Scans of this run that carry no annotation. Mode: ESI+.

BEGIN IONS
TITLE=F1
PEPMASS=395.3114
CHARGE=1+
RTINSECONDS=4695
109.056 9
123.018 9
151.101 17
165.185 9
193.136 10
335.116 16
337.243 13
359.260 21
377.241 100
378.324 13
END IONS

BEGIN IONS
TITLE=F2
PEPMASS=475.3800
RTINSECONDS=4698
141.065 14
155.122 12
169.055 9
239.099 10
289.220 24
303.206 16
417.256 12
419.257 100
457.384 60
458.390 13
END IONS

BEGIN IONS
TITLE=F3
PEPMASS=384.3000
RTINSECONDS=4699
100.107 12
103.057 88
175.021 71
324.188 6
326.103 5
337.126 100
339.216 9
366.188 29
367.237 17
END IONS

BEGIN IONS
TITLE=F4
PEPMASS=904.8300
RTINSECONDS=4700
577.539 6
603.602 62
604.609 21
605.592 100
607.625 4
631.712 7
886.790 7
887.852 23
END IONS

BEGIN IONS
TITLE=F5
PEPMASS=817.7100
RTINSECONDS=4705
183.955 100
184.949 17
185.998 5
757.703 7
759.668 6
798.967 5
799.859 44
800.852 11
817.721 35
END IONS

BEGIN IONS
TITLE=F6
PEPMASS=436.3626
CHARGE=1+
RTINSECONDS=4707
100.070 82
322.984 7
324.029 6
324.957 6
376.066 10
378.382 4
390.253 4
391.290 100
418.307 32
419.358 13
END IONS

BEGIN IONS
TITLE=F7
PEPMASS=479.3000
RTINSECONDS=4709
123.084 7
419.287 29
421.198 21
422.837 8
433.418 13
434.334 59
443.397 12
460.524 6
461.362 100
462.364 12
END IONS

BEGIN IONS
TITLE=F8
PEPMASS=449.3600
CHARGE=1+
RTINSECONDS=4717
141.021 70
142.069 61
143.138 16
289.218 37
290.120 81
291.089 100
308.153 26
309.139 33
389.317 14
431.319 64
END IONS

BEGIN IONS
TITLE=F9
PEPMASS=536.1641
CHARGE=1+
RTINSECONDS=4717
149.045 59
167.055 12
221.084 14
223.063 11
281.051 79
299.062 100
341.018 12
344.976 24
359.029 14
415.037 48
END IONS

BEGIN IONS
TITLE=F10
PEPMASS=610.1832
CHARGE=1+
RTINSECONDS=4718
149.045 19
221.084 27
239.095 12
281.051 15
283.263 9
285.010 29
299.062 18
355.070 100
400.984 12
415.037 9
END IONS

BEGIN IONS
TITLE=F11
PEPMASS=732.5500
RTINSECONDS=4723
183.999 100
672.680 8
674.563 6
714.643 44
715.618 27
END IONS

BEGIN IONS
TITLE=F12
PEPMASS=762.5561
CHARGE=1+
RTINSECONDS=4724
100.112 100
184.073 86
495.266 8
551.328 15
607.391 12
END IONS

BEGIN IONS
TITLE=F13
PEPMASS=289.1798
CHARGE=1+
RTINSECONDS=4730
106.085 55
107.131 29
227.241 20
228.238 22
229.102 67
230.085 15
231.251 16
247.286 11
271.216 100
272.156 43
END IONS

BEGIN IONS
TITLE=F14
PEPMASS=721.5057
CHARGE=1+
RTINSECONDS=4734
100.112 7
184.073 100
185.077 14
248.963 4
277.200 4
373.783 4
584.786 4
END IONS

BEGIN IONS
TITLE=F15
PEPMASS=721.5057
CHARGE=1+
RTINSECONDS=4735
184.086 38
591.271 12
627.409 10
645.493 9
661.559 40
663.568 20
685.654 11
702.996 11
703.646 100
704.664 12
END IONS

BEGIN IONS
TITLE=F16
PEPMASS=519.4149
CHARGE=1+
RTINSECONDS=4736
443.417 11
445.325 13
459.333 24
461.393 28
473.481 12
483.496 12
500.487 10
501.436 100
502.338 27
503.255 10
END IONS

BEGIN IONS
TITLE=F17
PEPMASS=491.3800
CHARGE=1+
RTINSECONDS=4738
392.241 18
403.261 12
431.313 21
433.363 17
435.267 13
449.730 9
455.376 11
473.297 100
474.391 18
482.968 13
END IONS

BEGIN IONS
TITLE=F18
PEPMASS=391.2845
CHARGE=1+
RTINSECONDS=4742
113.093 34
148.950 90
166.966 19
261.020 20
279.107 100
373.357 10
END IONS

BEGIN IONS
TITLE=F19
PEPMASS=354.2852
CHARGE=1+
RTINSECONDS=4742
103.090 100
175.069 68
336.321 6
337.237 31
END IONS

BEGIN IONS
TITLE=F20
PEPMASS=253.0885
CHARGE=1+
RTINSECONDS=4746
100.112 7
108.927 71
116.968 9
126.937 15
132.963 20
150.974 5
168.984 100
195.036 10
211.031 16
END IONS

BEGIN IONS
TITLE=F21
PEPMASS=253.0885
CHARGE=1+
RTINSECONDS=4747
123.119 4
169.030 8
193.050 16
195.092 20
207.150 6
211.015 100
217.257 11
235.195 49
END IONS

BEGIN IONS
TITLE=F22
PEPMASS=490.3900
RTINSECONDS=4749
360.305 11
391.234 100
427.305 9
430.343 14
432.278 16
445.330 30
446.288 10
455.223 16
472.454 63
473.414 35
END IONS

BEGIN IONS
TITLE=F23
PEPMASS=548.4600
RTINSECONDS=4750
305.117 13
448.444 13
449.374 29
475.404 20
488.385 21
489.650 11
512.564 12
513.482 16
530.521 100
531.421 48
END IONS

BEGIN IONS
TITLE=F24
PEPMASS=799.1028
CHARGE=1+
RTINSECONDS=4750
100.112 15
146.981 11
184.073 100
185.078 8
314.920 9
349.259 5
429.065 28
593.590 7
739.558 8
740.571 7
END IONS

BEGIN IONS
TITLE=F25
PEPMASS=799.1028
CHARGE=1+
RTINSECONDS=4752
183.988 29
429.136 14
605.201 10
657.661 11
738.606 12
739.609 85
740.717 50
755.189 12
780.811 57
781.713 100
END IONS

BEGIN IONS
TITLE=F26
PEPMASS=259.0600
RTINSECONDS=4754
157.063 16
185.078 28
199.176 34
203.214 22
216.170 18
217.144 40
224.179 16
231.144 17
241.133 100
242.245 50
END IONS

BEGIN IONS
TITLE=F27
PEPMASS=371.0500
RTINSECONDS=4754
116.968 14
195.036 100
268.950 9
310.997 11
329.008 11
353.044 4
371.055 6
END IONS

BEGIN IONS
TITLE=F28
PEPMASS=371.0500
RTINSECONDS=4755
128.959 26
146.956 20
194.973 22
241.127 22
259.119 78
268.190 13
311.074 13
328.956 100
353.157 46
354.883 61
END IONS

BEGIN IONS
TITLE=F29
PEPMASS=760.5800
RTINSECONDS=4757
184.001 100
280.974 15
282.060 8
283.026 8
431.110 6
503.106 7
504.156 6
505.083 18
742.685 25
743.500 11
END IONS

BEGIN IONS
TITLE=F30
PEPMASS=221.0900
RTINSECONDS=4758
102.952 5
104.968 13
116.968 10
118.984 100
132.999 6
161.031 48
179.041 19
221.088 67
END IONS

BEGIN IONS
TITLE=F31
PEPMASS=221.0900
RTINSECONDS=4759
137.102 11
149.030 10
161.084 40
163.120 37
165.058 18
177.058 7
179.181 14
193.243 10
203.108 100
204.100 14
END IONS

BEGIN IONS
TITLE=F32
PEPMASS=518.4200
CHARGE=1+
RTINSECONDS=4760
419.396 65
458.524 23
460.353 30
462.407 12
473.402 40
474.404 13
482.831 18
499.804 29
500.492 100
501.413 62
END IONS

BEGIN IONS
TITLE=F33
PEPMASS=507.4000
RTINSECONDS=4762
445.487 4
447.304 19
448.408 14
449.776 33
461.445 21
462.375 99
463.349 5
471.462 14
489.387 100
490.457 15
END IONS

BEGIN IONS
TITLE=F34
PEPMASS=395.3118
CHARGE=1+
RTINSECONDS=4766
109.045 10
111.118 10
123.066 12
151.089 19
335.238 24
337.223 12
349.252 18
359.279 34
377.243 100
378.242 15
END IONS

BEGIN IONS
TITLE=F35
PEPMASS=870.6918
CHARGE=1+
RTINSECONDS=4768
183.975 100
599.451 6
685.631 6
785.640 8
810.642 16
811.628 5
812.617 11
851.900 7
852.796 45
853.719 18
END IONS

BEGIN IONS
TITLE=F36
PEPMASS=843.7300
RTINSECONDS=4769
183.991 100
615.610 4
681.256 6
769.677 5
783.670 14
785.731 7
799.895 4
807.756 6
825.754 73
826.788 8
END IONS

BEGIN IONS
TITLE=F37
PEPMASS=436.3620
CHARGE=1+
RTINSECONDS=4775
100.066 59
323.032 5
324.863 7
376.118 6
391.261 100
418.373 28
419.343 11
END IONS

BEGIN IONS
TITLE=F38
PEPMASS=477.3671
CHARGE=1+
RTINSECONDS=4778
123.074 5
329.232 6
363.275 5
389.371 7
403.303 10
417.277 20
419.335 13
421.345 6
459.382 100
460.303 20
END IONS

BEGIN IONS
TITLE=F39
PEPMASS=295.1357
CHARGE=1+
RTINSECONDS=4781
123.076 7
137.075 9
149.167 10
235.145 10
237.066 98
249.192 10
259.178 11
267.251 8
277.158 100
278.186 8
END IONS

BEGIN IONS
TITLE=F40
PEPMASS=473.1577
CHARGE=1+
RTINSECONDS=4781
100.112 5
103.075 14
116.968 16
195.036 100
237.083 34
361.158 7
417.218 15
END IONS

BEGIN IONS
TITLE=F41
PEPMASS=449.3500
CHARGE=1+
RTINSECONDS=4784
99.059 22
141.050 66
142.040 54
143.043 14
289.206 40
290.135 82
291.099 100
308.129 30
309.156 30
431.352 68
END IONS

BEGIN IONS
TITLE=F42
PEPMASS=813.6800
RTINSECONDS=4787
184.045 100
628.684 9
753.734 5
795.741 28
796.559 4
END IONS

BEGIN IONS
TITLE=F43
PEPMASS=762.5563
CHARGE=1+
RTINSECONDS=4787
100.112 92
184.073 100
495.266 9
551.328 14
607.391 10
END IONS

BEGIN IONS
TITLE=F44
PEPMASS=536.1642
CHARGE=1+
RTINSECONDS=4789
149.045 58
167.055 11
221.084 12
223.063 11
281.051 80
299.062 100
341.018 12
344.976 24
359.028 16
415.036 49
END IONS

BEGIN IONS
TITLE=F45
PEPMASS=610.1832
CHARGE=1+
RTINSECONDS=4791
149.045 17
221.084 28
239.095 13
281.051 18
283.263 9
285.010 34
299.062 20
355.070 100
400.985 13
415.037 9
END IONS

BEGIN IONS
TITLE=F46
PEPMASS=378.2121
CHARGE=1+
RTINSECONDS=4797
98.961 11
115.154 17
123.157 16
318.188 15
319.148 13
333.321 12
343.213 12
359.262 13
360.291 100
361.179 64
END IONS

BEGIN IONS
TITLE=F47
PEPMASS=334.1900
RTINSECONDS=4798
97.065 59
99.044 81
101.059 55
123.080 62
131.070 90
164.105 39
169.086 45
274.179 40
316.191 100
316.225 77
END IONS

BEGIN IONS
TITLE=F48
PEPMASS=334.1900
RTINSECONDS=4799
97.062 27
100.993 23
112.975 43
115.077 23
167.106 20
169.036 23
171.111 33
274.154 29
316.162 77
317.240 100
END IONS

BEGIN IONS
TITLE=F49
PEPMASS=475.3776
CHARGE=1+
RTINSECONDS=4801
141.071 22
169.181 12
238.120 13
289.157 25
303.070 28
415.304 13
417.337 13
419.258 100
457.410 56
458.426 20
END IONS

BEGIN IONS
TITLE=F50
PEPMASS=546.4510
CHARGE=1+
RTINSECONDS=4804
447.368 100
528.442 13
529.428 16
END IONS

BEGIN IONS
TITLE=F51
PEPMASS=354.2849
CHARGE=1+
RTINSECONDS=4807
103.051 100
175.051 71
336.391 8
337.215 30
END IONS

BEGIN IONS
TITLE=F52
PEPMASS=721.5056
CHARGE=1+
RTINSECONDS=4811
184.037 48
533.502 18
591.517 18
604.749 14
633.589 16
661.495 53
663.572 19
685.670 14
703.576 100
704.694 38
END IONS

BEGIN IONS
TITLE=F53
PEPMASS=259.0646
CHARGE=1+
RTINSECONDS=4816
156.964 17
175.087 15
185.119 18
199.152 42
213.142 14
216.237 15
217.138 53
227.099 17
241.128 100
242.170 47
END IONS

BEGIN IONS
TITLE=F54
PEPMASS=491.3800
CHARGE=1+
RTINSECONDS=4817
392.261 7
403.263 11
417.248 6
431.301 30
433.394 12
435.042 23
446.374 8
450.152 8
473.351 100
474.422 17
END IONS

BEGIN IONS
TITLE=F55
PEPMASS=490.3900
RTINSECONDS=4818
332.292 6
391.314 90
416.384 7
430.322 20
432.417 12
433.520 10
445.332 32
455.180 13
472.314 100
473.354 49
END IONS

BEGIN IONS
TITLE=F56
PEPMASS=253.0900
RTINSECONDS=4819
100.112 5
108.927 42
116.968 5
126.937 12
132.963 16
150.974 4
168.984 100
195.036 7
211.031 23
END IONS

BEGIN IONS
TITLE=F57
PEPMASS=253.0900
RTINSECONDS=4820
169.076 8
193.050 18
195.049 20
207.236 6
211.013 100
217.204 9
235.194 49
236.270 6
END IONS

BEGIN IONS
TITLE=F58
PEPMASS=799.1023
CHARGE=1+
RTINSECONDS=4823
184.029 37
429.181 21
547.334 12
657.606 18
738.533 16
739.632 100
740.707 36
755.474 15
780.664 46
781.713 90
END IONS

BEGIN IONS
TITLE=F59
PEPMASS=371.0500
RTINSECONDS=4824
128.965 16
146.975 16
194.963 20
241.132 20
259.146 59
311.168 14
328.998 100
352.277 11
353.172 34
355.106 29
END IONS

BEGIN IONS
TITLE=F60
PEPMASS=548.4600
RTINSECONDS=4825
448.408 23
449.362 34
475.443 14
488.494 22
490.662 21
493.188 10
512.446 17
513.436 11
530.502 100
531.441 49
END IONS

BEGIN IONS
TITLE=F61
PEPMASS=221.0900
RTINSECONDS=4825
102.952 2
104.968 5
116.968 4
118.984 49
132.999 3
160.927 2
161.031 39
179.041 12
221.088 100
END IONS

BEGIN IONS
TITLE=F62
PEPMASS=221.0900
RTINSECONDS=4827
109.129 7
135.027 8
161.048 41
163.129 29
165.067 24
175.147 21
179.155 18
193.106 12
203.044 100
203.994 15
END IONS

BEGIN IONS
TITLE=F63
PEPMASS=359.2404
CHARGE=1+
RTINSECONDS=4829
123.040 14
271.148 29
285.257 20
299.120 31
302.986 18
313.185 15
317.247 17
323.360 10
341.303 100
342.271 47
END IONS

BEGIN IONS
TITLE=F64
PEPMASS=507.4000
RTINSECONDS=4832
419.179 7
447.411 28
448.336 13
449.323 11
449.991 23
461.389 19
462.355 100
471.475 15
489.395 99
490.414 18
END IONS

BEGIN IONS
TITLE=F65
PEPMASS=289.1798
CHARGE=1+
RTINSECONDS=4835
106.086 44
107.089 14
116.909 29
130.925 7
144.940 17
172.971 79
174.914 100
227.200 9
228.204 22
271.204 7
END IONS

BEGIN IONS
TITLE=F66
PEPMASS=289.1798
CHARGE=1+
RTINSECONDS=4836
106.138 44
107.129 29
227.230 11
229.111 59
230.104 16
231.184 10
243.221 15
253.215 12
271.148 100
272.179 36
END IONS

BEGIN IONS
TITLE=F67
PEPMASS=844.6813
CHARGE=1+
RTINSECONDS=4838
183.993 100
659.752 5
784.780 8
826.745 29
827.771 18
END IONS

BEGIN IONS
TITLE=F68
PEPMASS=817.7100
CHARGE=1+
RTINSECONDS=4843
184.037 100
184.996 19
186.014 7
729.688 4
757.677 8
759.577 7
799.113 9
799.790 28
800.844 9
END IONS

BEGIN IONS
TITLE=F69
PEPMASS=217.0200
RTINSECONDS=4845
155.055 57
157.039 100
158.061 24
159.098 19
161.086 20
173.042 50
175.137 28
175.940 60
199.054 85
199.941 32
END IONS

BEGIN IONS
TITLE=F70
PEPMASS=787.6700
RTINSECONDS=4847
183.927 100
727.533 9
729.101 4
769.625 54
770.522 4
END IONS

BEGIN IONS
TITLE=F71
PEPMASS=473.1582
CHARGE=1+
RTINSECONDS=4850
103.075 12
116.968 17
195.036 100
237.083 38
255.120 5
267.121 4
361.157 9
417.220 12
END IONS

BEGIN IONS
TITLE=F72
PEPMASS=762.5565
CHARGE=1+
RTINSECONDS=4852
100.112 100
184.073 93
495.266 7
551.328 15
607.391 11
END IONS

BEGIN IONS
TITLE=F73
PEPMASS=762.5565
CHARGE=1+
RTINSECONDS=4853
184.011 21
607.396 7
663.498 100
744.702 8
745.771 4
END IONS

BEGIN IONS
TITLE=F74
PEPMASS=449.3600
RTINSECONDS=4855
99.080 18
141.096 79
142.104 60
289.086 41
290.200 100
291.163 91
308.236 29
309.276 33
389.216 17
431.375 85
END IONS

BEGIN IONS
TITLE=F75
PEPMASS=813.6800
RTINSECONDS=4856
184.018 100
628.576 11
754.723 4
755.808 4
795.689 32
END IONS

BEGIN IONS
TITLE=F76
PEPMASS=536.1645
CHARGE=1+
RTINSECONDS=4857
149.045 59
167.055 13
221.084 12
223.063 11
281.051 83
299.062 100
341.018 12
344.976 26
359.028 14
415.037 40
END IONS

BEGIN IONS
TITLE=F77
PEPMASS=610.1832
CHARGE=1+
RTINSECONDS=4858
149.045 16
221.084 27
239.095 11
281.051 16
283.263 9
285.010 29
299.062 17
355.070 100
400.985 12
415.037 9
END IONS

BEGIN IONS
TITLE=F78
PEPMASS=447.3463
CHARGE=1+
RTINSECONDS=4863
85.120 15
99.083 14
141.061 67
148.944 5
289.081 100
307.173 29
END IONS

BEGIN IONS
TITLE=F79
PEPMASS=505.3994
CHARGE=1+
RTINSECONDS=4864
291.199 9
347.378 10
405.289 10
417.128 15
445.357 20
447.247 24
463.385 11
469.257 17
487.394 100
488.309 20
END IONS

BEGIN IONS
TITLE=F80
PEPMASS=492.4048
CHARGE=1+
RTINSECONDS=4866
433.405 5
447.370 11
448.336 100
475.382 19
END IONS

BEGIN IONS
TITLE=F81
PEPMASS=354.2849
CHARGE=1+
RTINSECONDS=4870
103.100 100
175.030 69
336.367 7
337.221 32
END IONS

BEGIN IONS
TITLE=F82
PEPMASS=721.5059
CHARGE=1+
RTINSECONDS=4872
184.051 33
591.457 24
623.605 18
633.456 19
661.505 70
663.381 30
665.049 17
685.512 25
703.569 100
704.523 54
END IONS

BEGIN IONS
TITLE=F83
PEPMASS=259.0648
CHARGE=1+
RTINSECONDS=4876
157.038 27
185.196 14
199.160 30
200.196 15
213.204 13
217.129 39
223.129 25
231.220 15
241.120 100
242.156 33
END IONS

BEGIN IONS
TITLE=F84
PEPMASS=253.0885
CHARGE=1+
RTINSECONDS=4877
100.112 7
108.927 68
109.101 4
116.968 8
126.937 13
132.963 23
150.973 6
168.984 100
195.036 8
211.031 18
END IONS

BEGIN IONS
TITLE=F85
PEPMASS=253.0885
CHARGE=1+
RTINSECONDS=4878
151.076 5
168.965 10
193.018 16
195.014 23
197.120 5
207.170 7
211.017 100
217.147 13
235.170 64
236.130 6
END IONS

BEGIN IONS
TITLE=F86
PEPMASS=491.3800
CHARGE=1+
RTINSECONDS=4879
392.420 9
403.302 15
417.319 12
431.434 21
433.375 14
435.387 10
455.281 15
473.422 100
474.376 14
483.048 9
END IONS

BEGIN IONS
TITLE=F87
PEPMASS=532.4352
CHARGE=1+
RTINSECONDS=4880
402.317 6
403.128 7
433.279 38
472.346 19
474.373 17
490.363 6
496.442 7
514.357 62
515.362 100
524.029 5
END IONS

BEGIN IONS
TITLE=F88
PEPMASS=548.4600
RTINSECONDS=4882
100.112 100
101.115 12
END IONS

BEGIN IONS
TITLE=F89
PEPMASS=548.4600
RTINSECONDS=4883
305.146 10
418.272 11
448.386 20
449.343 39
488.446 15
489.553 16
490.565 19
513.286 12
530.344 100
531.379 46
END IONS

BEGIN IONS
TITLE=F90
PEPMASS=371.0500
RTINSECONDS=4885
129.011 18
147.065 17
195.004 22
241.052 16
259.128 60
294.967 12
310.899 19
328.975 100
353.176 40
355.060 28
END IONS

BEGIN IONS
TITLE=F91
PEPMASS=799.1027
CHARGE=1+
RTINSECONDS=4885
100.112 15
146.983 12
182.784 6
184.073 100
185.079 8
237.786 5
429.064 41
593.587 6
726.594 5
739.561 10
END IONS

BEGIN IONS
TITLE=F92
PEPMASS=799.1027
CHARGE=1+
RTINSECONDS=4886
183.984 29
711.048 19
739.019 18
739.635 82
740.678 41
741.632 14
755.611 12
780.605 41
781.670 100
782.419 12
END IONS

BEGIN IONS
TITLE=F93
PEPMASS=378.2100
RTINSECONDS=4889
97.078 22
111.101 20
115.111 19
195.132 16
318.224 35
319.275 15
320.290 16
333.241 14
360.272 100
361.284 76
END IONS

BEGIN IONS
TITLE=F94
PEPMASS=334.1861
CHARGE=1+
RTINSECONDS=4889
95.086 35
97.065 63
101.060 34
123.080 39
131.069 32
164.105 29
169.086 33
274.179 36
316.189 100
316.226 74
END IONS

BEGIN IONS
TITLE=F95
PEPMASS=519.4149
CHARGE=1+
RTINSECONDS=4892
255.090 8
387.260 10
420.382 12
445.290 17
459.364 20
461.344 24
483.426 10
501.402 100
502.463 19
503.198 11
END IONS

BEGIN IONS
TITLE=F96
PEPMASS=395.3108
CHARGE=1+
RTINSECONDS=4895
109.058 11
123.022 8
151.052 12
193.168 11
307.229 9
335.268 24
337.224 9
359.359 24
377.265 100
378.264 8
END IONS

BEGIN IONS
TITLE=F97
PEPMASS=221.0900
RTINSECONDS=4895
104.968 3
116.968 2
118.984 32
132.999 3
160.927 2
161.031 29
179.041 8
221.088 100
END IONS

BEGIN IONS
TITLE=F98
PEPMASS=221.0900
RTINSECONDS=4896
125.113 7
147.162 10
161.003 51
163.088 13
175.228 6
177.158 7
179.119 20
180.049 6
193.231 11
203.148 100
END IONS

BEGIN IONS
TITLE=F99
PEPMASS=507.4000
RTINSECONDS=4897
419.256 7
447.393 23
448.440 15
449.802 36
461.411 15
462.367 61
463.308 6
471.498 10
489.369 100
490.456 11
END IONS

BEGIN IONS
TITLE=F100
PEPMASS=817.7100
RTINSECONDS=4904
183.985 100
184.963 15
186.027 6
676.719 5
757.714 13
759.727 7
781.800 5
799.151 11
799.776 36
800.593 7
END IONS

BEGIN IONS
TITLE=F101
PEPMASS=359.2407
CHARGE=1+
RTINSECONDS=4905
123.045 12
137.034 12
165.209 9
229.100 9
271.182 32
285.235 14
298.983 24
315.205 9
341.291 100
342.176 31
END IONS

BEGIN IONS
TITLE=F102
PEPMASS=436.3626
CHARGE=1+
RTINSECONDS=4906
100.104 95
322.970 13
324.159 10
324.947 12
376.263 12
391.259 100
417.659 9
418.346 46
419.270 24
436.357 15
END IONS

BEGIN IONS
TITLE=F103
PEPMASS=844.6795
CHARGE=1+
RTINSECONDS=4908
183.990 100
184.973 5
393.104 5
659.650 6
784.729 11
786.689 6
808.839 9
826.933 37
827.898 8
END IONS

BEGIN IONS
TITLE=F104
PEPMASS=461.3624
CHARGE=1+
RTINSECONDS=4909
100.112 9
149.023 100
181.082 4
255.120 7
387.171 12
389.251 6
END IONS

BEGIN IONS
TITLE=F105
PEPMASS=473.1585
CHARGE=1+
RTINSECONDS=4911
100.112 4
103.075 11
116.968 19
195.036 100
237.083 36
341.155 4
361.156 10
417.218 16
END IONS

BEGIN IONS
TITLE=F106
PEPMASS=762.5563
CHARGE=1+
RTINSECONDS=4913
100.112 100
184.073 88
495.266 7
551.328 15
607.390 11
END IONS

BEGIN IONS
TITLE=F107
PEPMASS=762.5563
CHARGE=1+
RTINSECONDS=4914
184.027 18
607.396 7
663.504 100
744.667 7
END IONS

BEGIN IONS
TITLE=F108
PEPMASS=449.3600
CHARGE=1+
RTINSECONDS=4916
85.109 30
141.024 81
142.067 71
288.983 37
290.128 100
291.056 95
308.158 41
309.109 33
389.305 22
431.343 81
END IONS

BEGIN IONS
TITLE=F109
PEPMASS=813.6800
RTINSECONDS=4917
183.998 100
628.612 13
753.595 6
754.709 5
795.758 30
796.668 5
END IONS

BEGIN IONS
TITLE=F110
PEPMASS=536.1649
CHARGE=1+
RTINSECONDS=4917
149.045 62
167.055 11
221.084 14
223.064 11
281.051 84
299.062 100
341.018 10
344.976 26
359.029 15
415.037 40
END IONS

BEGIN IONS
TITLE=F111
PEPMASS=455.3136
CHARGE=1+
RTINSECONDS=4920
267.181 13
295.206 15
315.176 21
325.237 17
329.147 17
381.281 15
395.123 32
399.135 17
437.279 100
438.457 48
END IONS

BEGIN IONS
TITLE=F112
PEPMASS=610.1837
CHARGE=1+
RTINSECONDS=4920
149.045 46
221.084 59
239.095 25
266.999 17
281.051 37
283.263 25
285.010 100
299.062 41
355.070 97
400.985 27
END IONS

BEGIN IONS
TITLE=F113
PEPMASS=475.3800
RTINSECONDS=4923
289.087 25
303.202 14
307.279 10
317.185 10
387.290 11
415.285 11
417.361 14
419.225 100
457.383 54
458.346 13
END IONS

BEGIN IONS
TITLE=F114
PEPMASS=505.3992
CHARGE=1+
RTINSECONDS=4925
197.133 8
391.373 11
417.363 20
431.319 8
443.307 7
445.480 24
447.141 22
487.444 100
488.431 10
496.987 14
END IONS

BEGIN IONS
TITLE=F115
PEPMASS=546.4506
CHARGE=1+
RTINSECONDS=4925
447.324 100
528.454 12
529.340 25
END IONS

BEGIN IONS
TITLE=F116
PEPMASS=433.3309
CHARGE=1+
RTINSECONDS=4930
85.091 31
127.045 48
141.088 58
275.079 95
289.064 100
293.142 26
307.163 23
320.883 53
322.870 36
415.312 19
END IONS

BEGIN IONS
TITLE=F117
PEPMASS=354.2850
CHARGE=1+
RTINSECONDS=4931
103.031 100
175.059 71
336.370 7
337.233 32
END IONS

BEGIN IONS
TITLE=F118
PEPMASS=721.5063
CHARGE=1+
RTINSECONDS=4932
100.112 7
124.999 5
184.073 100
185.077 19
225.170 4
260.791 5
287.729 4
496.592 5
678.007 4
END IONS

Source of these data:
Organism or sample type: Mus musculus
Acquired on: LTQ Orbitrap Velos
Study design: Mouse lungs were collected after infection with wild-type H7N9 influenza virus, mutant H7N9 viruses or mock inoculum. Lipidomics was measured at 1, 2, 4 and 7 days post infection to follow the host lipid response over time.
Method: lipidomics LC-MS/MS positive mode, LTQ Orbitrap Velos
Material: lung
Time: 1 days
Data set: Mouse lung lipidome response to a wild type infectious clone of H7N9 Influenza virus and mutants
